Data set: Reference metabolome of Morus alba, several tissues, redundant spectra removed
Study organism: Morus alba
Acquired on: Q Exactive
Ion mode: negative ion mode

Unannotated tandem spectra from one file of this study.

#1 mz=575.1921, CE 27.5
# MAJOR [>30%]
271.0609; 381.0975; 123.0441; 175.0755; 227.0711; 109.0284
# MODERATE [5-30%]
193.0864; 225.0551; 153.0186; 575.1927; 135.0441; 211.0397; 59.0125; 175.0395; 107.0492; 557.1822; 121.0285; 161.0238; 382.1017; 173.0603; 79.0540; 65.0384; 272.0646; 91.0542; 219.0663; 363.0865; 67.0177; 205.0143

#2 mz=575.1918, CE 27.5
# MAJOR [>30%]
109.0284; 557.1812; 575.1908; 135.0442; 59.0125; 153.0184; 191.0551; 381.0964
# MODERATE [5-30%]
175.0759; 465.1541; 67.0176; 271.0610; 355.1196; 173.0601; 65.0382; 121.0285; 227.0707; 177.0547; 447.1459; 93.0333; 91.0542; 395.1143; 111.0079; 193.0867; 558.1887; 173.0447; 201.0912; 159.0442

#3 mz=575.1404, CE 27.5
# MAJOR [>30%]
383.0771; 191.0553
# MODERATE [5-30%]
281.0453; 59.0125; 296.0685; 85.0282; 339.0874; 384.0805; 72.9918; 71.0125; 311.0926; 229.0134; 89.0232; 253.0503; 93.0334; 309.0410; 101.0232; 113.0232
# MINOR [<5%]
173.0448; 324.0629; 282.0508; 297.0754; 265.0507; 315.0143; 109.0282; 293.0465; 263.0353; 73.0282

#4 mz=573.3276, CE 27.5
# MAJOR [>30%]
125.0961; 187.0968; 573.3278; 159.1018
# MODERATE [5-30%]
403.2332; 431.2286; 97.0647; 261.1342; 123.0806; 57.0332; 59.0125; 243.1229
# MINOR [<5%]
126.0997; 188.1004; 169.0861; 83.0490; 113.0962; 404.2361; 119.0491; 432.2318; 160.1050; 143.1064; 191.0562; 431.1729; 189.0913; 225.1130; 95.0490; 121.0283

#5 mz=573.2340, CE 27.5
# MAJOR [>30%]
203.1071; 59.0125; 161.0597
# MODERATE [5-30%]
369.1188; 73.0282; 101.0232; 71.0125; 189.0913; 135.0441; 215.1071; 147.0440; 351.1600; 134.0363; 573.2339; 148.0522; 83.0126; 177.0911; 204.1110; 67.0176
# MINOR [<5%]
357.1190; 113.0232; 383.1357; 191.0551; 160.0519; 89.0230; 117.0701; 85.0282; 91.0541

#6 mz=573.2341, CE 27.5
# MAJOR [>30%]
165.0549; 203.1072; 161.0600; 135.0442; 369.1707; 179.0706
# MODERATE [5-30%]
189.0915; 147.0443; 215.1072; 191.0705; 153.0549; 177.0914; 148.0522; 134.0364; 204.1107
# MINOR [<5%]
59.0125; 370.1742; 67.0176; 166.0581; 117.0701; 160.0523; 573.2307; 191.0551; 149.0601; 173.0600; 162.0634; 91.0542; 93.0335

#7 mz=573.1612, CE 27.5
# MAJOR [>30%]
59.0125
# MODERATE [5-30%]
71.0126; 307.0979; 101.0234; 73.0281; 191.0553; 89.0231; 113.0235; 85.0284; 325.1076; 135.0441; 529.2744; 173.0439; 469.1503; 93.0336; 373.2594; 96.9589
# MINOR [<5%]
109.0286; 83.0126; 161.0446; 177.0182; 121.0283; 487.1606; 87.0075; 119.0494; 119.0340; 57.0332; 513.2650

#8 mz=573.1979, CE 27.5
# MAJOR [>30%]
203.1072; 135.0443; 325.1446; 189.0915; 121.0285
# MODERATE [5-30%]
529.2079; 177.0914; 147.0443; 91.0541; 109.0285; 59.0125; 134.0364; 215.1072; 204.1107; 96.9589; 148.0528; 326.1469
# MINOR [<5%]
93.0334; 136.0475; 369.2277; 191.0553; 530.2130; 122.0375; 325.2379; 71.0126; 107.0489; 108.0206; 161.0595

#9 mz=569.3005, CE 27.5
# MAJOR [>30%]
569.3004; 80.9640
# MODERATE [5-30%]
94.9797; 225.0072; 164.9858; 70.0335; 79.9560; 71.0125; 152.9851
# MINOR [<5%]
78.9847; 299.0432; 134.9748; 148.9906; 87.0070; 85.0281; 269.2504; 122.9745; 206.9944; 101.0228; 106.9802; 397.8041; 97.0558; 113.1038; 170.1340; 55.9260

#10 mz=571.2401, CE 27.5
# MAJOR [>30%]
174.0162
# MODERATE [5-30%]
59.0126; 156.0056; 113.9948; 71.0126; 73.0282; 101.0233
# MINOR [<5%]
96.9590; 115.0027; 153.0187; 109.0284; 175.0200; 571.2412; 83.0125; 191.0557; 108.0205; 111.0077; 99.0076; 85.0283; 89.0232; 152.0108; 511.2166; 113.0235; 116.9272; 93.0334; 128.0107; 72.9918; 87.0075

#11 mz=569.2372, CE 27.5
# MAJOR [>30%]
59.0126; 569.2340; 89.0232; 71.0125; 191.0556; 101.0235; 85.0282; 113.0236; 171.1015; 173.0448
# MODERATE [5-30%]
109.0283; 119.0339; 96.9590; 152.0104; 93.0336; 73.0283; 61.9870; 135.0440; 108.0208; 137.0237; 87.0079; 125.0236; 153.0186; 75.0075; 341.1127; 521.2061; 72.9917; 69.0332

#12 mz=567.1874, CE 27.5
# MAJOR [>30%]
479.2077; 135.0441; 109.0284; 461.1971; 369.1707; 189.0552; 146.0363; 211.1336; 159.0445; 59.0125
# MODERATE [5-30%]
339.1597; 351.1606; 313.1444; 331.1553; 443.1861; 173.0596; 268.0741; 147.0443; 301.1447; 319.1547; 172.0524; 325.1448; 191.0347; 197.0601; 417.1701; 271.1331; 188.0476; 295.1347
